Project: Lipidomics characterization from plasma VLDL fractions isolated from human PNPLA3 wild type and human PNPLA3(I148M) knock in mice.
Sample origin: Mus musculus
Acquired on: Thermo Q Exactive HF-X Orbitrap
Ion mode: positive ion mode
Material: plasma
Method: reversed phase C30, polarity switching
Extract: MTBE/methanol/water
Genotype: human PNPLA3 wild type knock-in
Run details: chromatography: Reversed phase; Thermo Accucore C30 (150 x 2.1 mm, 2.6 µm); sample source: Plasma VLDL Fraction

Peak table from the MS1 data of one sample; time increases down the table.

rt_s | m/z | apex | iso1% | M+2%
807 | 208.1194 | 4.7e5 | - | -
807 | 733.5495 | 3.5e5 | 45 | -
807 | 213.1962 | 3.4e5 | - | -
807 | 279.2179 | 3.2e5 | - | -
807 | 477.4782 | 3.1e5 | - | -
807 | 668.6188 | 2.5e5 | - | -
807 | 610.5197 | 2.1e5 | - | -
807 | 295.1878 | 2.0e5 | - | -
807 | 632.5017 | 1.9e5 | - | -
807 | 533.5410 | 1.9e5 | - | -
807 | 235.1302 | 1.8e5 | - | -
808 | 408.3085 | 6.9e5 | - | -
808 | 688.6407 | 5.9e5 | - | -
808 | 710.5608 | 4.3e5 | - | -
808 | 739.5724 | 4.1e5 | - | -
808 | 362.1510 | 3.4e5 | - | -
808 | 336.3107 | 3.1e5 | - | -
809 | 221.1398 | 2.8e5 | - | -
810 | 211.1170 | 6.8e5 | - | -
810 | 333.2998 | 2.6e5 | - | -
810 | 223.1182 | 2.0e5 | - | -
811 | 215.1255 | 6.3e5 | - | -
811 | 355.2817 | 4.6e5 | - | -
811 | 227.1502 | 4.0e5 | - | -
811 | 261.1313 | 2.5e5 | - | -
811 | 742.5389 | 2.4e5 | - | -
811 | 277.2385 | 2.3e5 | - | -
811 | 275.1235 | 2.3e5 | - | -
811 | 244.1657 | 2.0e5 | - | -
812 | 212.1493 | 2.7e5 | - | -
812 | 205.1449 | 2.7e5 | - | -
812 | 328.2540 | 2.6e5 | - | -
812 | 213.1097 | 2.3e5 | - | -
812 | 255.1064 | 1.9e5 | - | -
812 | 262.1132 | 1.7e5 | - | -
813 | 718.5756 | 4.9e5 | - | -
813 | 205.1295 | 3.6e5 | - | -
813 | 780.6358 | 3.2e5 | 56 | -
813 | 315.1775 | 3.0e5 | - | -
813 | 344.2279 | 2.6e5 | - | -
813 | 215.0791 | 2.0e5 | - | -
813 | 772.5265 | 1.9e5 | - | -
814 | 766.5387 | 2.7e5 | 55 | -
814 | 395.3564 | 2.0e5 | - | -
815 | 776.5588 | 4.5e5 | 44 | -
815 | 276.1191 | 2.4e5 | - | -
815 | 266.1728 | 1.8e5 | - | -
815 | 273.1670 | 6.3e5 | - | -
815 | 303.1175 | 6.2e5 | - | -
815 | 209.1011 | 4.3e5 | - | -
815 | 233.0784 | 3.3e5 | - | -
815 | 241.1659 | 2.8e5 | - | -
815 | 268.1761 | 1.7e5 | - | -
815 | 288.9220 | 1.7e5 | - | -
815 | 252.1810 | 1.7e5 | - | -
816 | 285.1308 | 4.3e5 | - | -
816 | 243.1565 | 2.1e5 | - | -
816 | 224.1758 | 2.0e5 | - | -
817 | 277.1282 | 2.9e5 | - | -
817 | 415.3031 | 1.9e5 | - | -
817 | 265.2023 | 1.8e5 | - | -
817 | 279.1814 | 1.7e5 | - | -
817 | 319.2843 | 1.7e5 | - | -
818 | 202.1299 | 7.5e5 | - | -
818 | 237.1710 | 4.2e5 | - | -
818 | 269.0646 | 2.8e5 | - | -
818 | 744.6739 | 2.5e5 | - | -
818 | 339.1774 | 1.7e5 | - | -
818 | 363.3104 | 1.7e5 | - | -
819 | 253.1659 | 7.4e5 | - | -
819 | 679.5757 | 7.0e5 | - | -
819 | 536.6135 | 5.2e5 | 49 | -
819 | 377.3260 | 3.8e5 | - | -
819 | 332.1490 | 3.1e5 | - | -
819 | 241.2023 | 3.1e5 | - | -
819 | 505.5095 | 3.1e5 | 41 | -
819 | 323.2984 | 3.0e5 | - | -
819 | 213.0870 | 2.5e5 | - | -
819 | 226.1913 | 2.4e5 | - | -
819 | 350.2665 | 2.3e5 | - | -
819 | 310.2351 | 2.1e5 | - | -
819 | 761.6752 | 2.0e5 | - | -
819 | 281.1723 | 2.0e5 | - | -
819 | 212.1587 | 1.8e5 | - | -
820 | 721.5864 | 6.8e5 | - | -
820 | 225.1347 | 6.7e5 | - | -
820 | 790.5723 | 3.9e5 | 60 | -
820 | 413.2662 | 3.6e5 | - | -
820 | 267.1814 | 2.8e5 | - | -
820 | 325.1615 | 2.4e5 | - | -
820 | 746.5106 | 2.3e5 | - | -
820 | 817.5921 | 2.3e5 | - | -
820 | 297.1220 | 1.9e5 | - | -
820 | 229.1659 | 1.8e5 | - | -
821 | 304.2493 | 2.8e5 | - | -
821 | 719.5780 | 2.3e5 | - | -
821 | 231.0935 | 2.1e5 | - | -
821 | 309.2035 | 1.7e5 | - | -
821 | 425.2872 | 1.7e5 | - | -
823 | 816.5887 | 3.9e5 | - | -
823 | 255.1564 | 3.8e5 | - | -
823 | 680.5783 | 3.4e5 | - | -
823 | 406.3291 | 3.1e5 | - | -
823 | 243.1453 | 2.6e5 | - | -
823 | 207.1241 | 2.5e5 | - | -
823 | 227.1755 | 2.4e5 | - | -
823 | 272.1549 | 2.1e5 | - | -
823 | 232.1545 | 1.9e5 | - | -
823 | 203.1390 | 1.8e5 | - | -
823 | 262.1132 | 1.8e5 | - | -
824 | 274.2739 | 6.3e5 | - | -
824 | 283.1756 | 2.7e5 | - | -
824 | 227.1867 | 2.2e5 | - | -
824 | 344.1761 | 2.1e5 | - | -
824 | 331.1125 | 2.1e5 | - | -
824 | 277.1407 | 2.0e5 | - | -
824 | 211.1805 | 1.7e5 | - | -
824 | 279.2543 | 4.1e5 | - | -
824 | 754.5391 | 3.3e5 | - | -
824 | 549.5363 | 3.2e5 | - | -
824 | 242.0348 | 2.5e5 | - | -
824 | 443.3345 | 2.2e5 | - | -
824 | 577.5673 | 2.2e5 | - | -
825 | 239.1497 | 9.1e5 | 12 | -
825 | 223.1553 | 6.2e5 | - | -
825 | 889.5817 | 3.6e5 | 70 | -
825 | 911.5623 | 2.9e5 | 46 | -
825 | 730.6840 | 2.9e5 | 63 | -
825 | 223.1918 | 2.6e5 | - | -
825 | 263.1251 | 2.3e5 | - | -
825 | 637.6251 | 2.0e5 | - | -
825 | 293.1721 | 1.7e5 | - | -
826 | 337.1045 | 8.1e5 | - | -
826 | 239.1866 | 7.6e5 | - | -
826 | 350.3264 | 6.9e5 | - | -
826 | 665.5825 | 6.2e5 | - | -
826 | 629.5507 | 6.2e5 | 46 | -
826 | 213.1346 | 5.1e5 | - | -
826 | 371.2769 | 5.0e5 | - | -
826 | 250.1778 | 4.9e5 | - | -
826 | 206.1035 | 4.4e5 | - | -
826 | 399.3083 | 3.4e5 | - | -
826 | 538.5203 | 3.3e5 | - | -
826 | 240.1148 | 2.8e5 | - | -
826 | 725.6879 | 2.7e5 | - | -
826 | 237.0960 | 2.2e5 | - | -
826 | 443.1829 | 1.8e5 | - | -
826 | 265.2387 | 1.8e5 | - | -
826 | 409.3122 | 1.7e5 | - | -
827 | 299.1098 | 3.9e5 | - | -
827 | 408.3684 | 3.7e5 | - | -
827 | 251.1862 | 3.6e5 | - | -
827 | 367.3247 | 3.4e5 | - | -
827 | 213.1598 | 2.8e5 | - | -
827 | 376.3186 | 2.8e5 | - | -
827 | 253.2022 | 2.5e5 | - | -
827 | 798.7208 | 2.5e5 | - | -
827 | 520.5091 | 2.2e5 | - | -
827 | 329.1934 | 1.9e5 | - | -
827 | 325.1984 | 1.9e5 | - | -
827 | 252.1447 | 1.7e5 | - | -
828 | 217.1047 | 1.1e6 | - | -
828 | 211.1918 | 5.0e5 | - | -
828 | 215.1504 | 3.9e5 | - | -
828 | 299.1825 | 3.4e5 | - | -
828 | 281.1971 | 3.2e5 | - | -
828 | 563.5340 | 2.0e5 | - | -
829 | 207.1603 | 2.6e5 | - | -
829 | 306.2720 | 2.3e5 | - | -
829 | 211.0926 | 2.1e5 | - | -
829 | 1003.8422 | 2.0e5 | - | -
829 | 254.1610 | 1.8e5 | - | -
829 | 283.2245 | 1.7e5 | - | -
830 | 658.5410 | 6.8e5 | 56 | -
830 | 693.6872 | 5.1e5 | 52 | -
830 | 293.2334 | 3.1e5 | - | -
830 | 757.6937 | 3.0e5 | - | -
830 | 285.1670 | 2.5e5 | - | -
830 | 393.3204 | 2.2e5 | - | -
830 | 313.1983 | 1.9e5 | - | -
830 | 453.3982 | 1.8e5 | - | -
831 | 211.1329 | 5.0e5 | - | -
831 | 493.4732 | 3.0e5 | - | -
831 | 230.1239 | 3.0e5 | - | -
831 | 859.7615 | 2.2e5 | - | -
831 | 535.5024 | 1.8e5 | - | -
831 | 309.2279 | 1.8e5 | - | -
831 | 210.1601 | 1.7e5 | - | -
832 | 801.7200 | 4.8e5 | 52 | -
832 | 666.5860 | 3.8e5 | - | -
832 | 353.1546 | 3.6e5 | - | -
832 | 875.7561 | 2.3e5 | - | -
832 | 730.6625 | 2.0e5 | - | -
832 | 415.2114 | 2.0e5 | - | -
832 | 919.5555 | 2.0e5 | - | -
832 | 269.1607 | 2.0e5 | - | -
832 | 294.1549 | 1.9e5 | - | -
832 | 323.1454 | 1.7e5 | - | -
832 | 586.5198 | 6.4e5 | 42 | -
832 | 608.5022 | 4.6e5 | - | -
